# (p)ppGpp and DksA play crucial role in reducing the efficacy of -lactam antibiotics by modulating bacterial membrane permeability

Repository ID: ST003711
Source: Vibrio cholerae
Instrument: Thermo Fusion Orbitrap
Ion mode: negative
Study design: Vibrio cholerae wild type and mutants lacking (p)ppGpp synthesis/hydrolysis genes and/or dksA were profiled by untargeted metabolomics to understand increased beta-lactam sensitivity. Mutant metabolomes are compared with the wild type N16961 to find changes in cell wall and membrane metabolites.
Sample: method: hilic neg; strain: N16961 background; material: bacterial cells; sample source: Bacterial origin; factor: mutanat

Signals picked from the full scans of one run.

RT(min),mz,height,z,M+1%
7.64,564.874,6.0e3,-,-
7.64,196.900,5.6e3,-,-
7.64,278.903,5.2e3,-,-
7.67,259.023,4.4e4,-,-
7.67,98.967,3.9e4,-,-
7.67,238.911,2.0e4,-,-
7.67,176.843,1.6e4,-,-
7.67,598.871,1.1e4,-,-
7.67,418.891,1.0e4,-,-
7.67,492.823,6.2e3,-,-
7.67,420.889,5.4e3,-,-
7.67,482.871,5.1e3,-,-
7.67,312.901,5.1e3,-,-
7.70,92.928,3.2e4,-,-
7.70,236.919,2.4e4,-,-
7.70,318.922,2.0e4,-,-
7.70,336.888,1.7e4,-,-
7.70,540.912,1.2e4,-,-
7.70,458.910,1.2e4,-,-
7.70,450.896,9.7e3,-,-
7.70,416.899,9.6e3,-,-
7.70,434.922,8.7e3,-,-
7.70,614.845,7.5e3,-,-
7.70,264.914,7.3e3,-,-
7.70,474.858,7.1e3,-,-
7.70,518.865,7.1e3,-,-
7.70,229.012,6.9e3,-,-
7.73,360.932,2.8e4,-,-
7.73,94.925,2.0e4,-,-
7.73,78.959,1.8e4,-,-
7.73,352.919,1.4e4,-,-
7.73,516.868,9.2e3,-,-
7.73,436.862,8.0e3,-,-
7.73,396.909,6.9e3,-,-
7.73,354.917,6.8e3,-,-
7.73,328.875,6.1e3,-,-
7.73,159.992,6.1e3,-,-
7.73,498.845,5.8e3,-,-
7.73,135.895,5.3e3,-,-
7.76,278.929,5.1e4,-,-
7.76,98.967,4.5e4,-,-
7.76,392.854,1.0e4,-,-
7.76,294.877,9.3e3,-,-
7.76,232.975,8.9e3,-,-
7.76,474.941,8.4e3,-,-
7.76,338.885,7.9e3,-,-
7.76,498.902,7.9e3,-,-
7.76,240.908,6.9e3,-,-
7.76,638.806,5.3e3,-,-
7.76,678.825,5.2e3,-,-
7.76,257.240,5.1e3,-,-
7.76,111.009,4.9e3,-,-
7.79,134.047,4.4e4,-,-
7.79,302.890,7.3e3,-,-
7.79,134.865,7.2e3,-,-
7.79,474.222,4.9e3,-,-
7.82,135.031,8.7e3,-,-
7.82,220.887,8.2e3,-,-
7.82,376.880,6.9e3,-,-
7.82,312.843,6.9e3,-,-
7.82,400.867,6.8e3,-,-
7.82,274.887,5.4e3,-,-
7.82,296.875,5.1e3,-,-
7.85,294.961,1.9e4,-,-
7.85,508.797,5.4e3,-,-
7.85,214.950,5.0e3,-,-
7.85,134.866,4.9e3,-,-
7.87,146.046,1.6e4,-,-
7.87,473.218,1.5e4,-,-
7.87,280.927,7.1e3,-,-
7.87,494.886,6.8e3,-,-
7.87,410.820,6.5e3,-,-
7.87,428.849,5.8e3,-,-
7.87,654.780,5.4e3,-,-
7.87,452.894,5.3e3,-,-
7.87,330.872,5.3e3,-,-
7.90,108.902,2.7e4,-,-
7.90,115.004,1.4e4,-,-
7.90,412.883,9.3e3,-,-
7.90,654.864,5.8e3,-,-
7.90,214.866,5.8e3,-,-
7.90,372.864,5.7e3,-,-
7.93,134.895,3.7e4,-,-
7.93,290.861,7.5e3,-,-
7.93,114.056,6.8e3,-,-
7.93,590.801,6.0e3,-,-
7.93,572.834,5.6e3,-,-
7.96,392.938,1.3e4,-,-
7.96,534.840,6.7e3,-,-
7.96,606.776,5.8e3,-,-
7.96,179.056,5.2e3,-,-
7.96,139.051,5.0e3,-,-
7.96,592.863,4.9e3,-,-
7.99,154.062,1.8e4,-,-
7.99,334.896,1.7e4,-,-
7.99,135.031,7.2e3,-,-
7.99,154.928,6.1e3,-,-
7.99,143.915,6.1e3,-,-
7.99,426.852,5.9e3,-,-
7.99,572.777,5.2e3,-,-
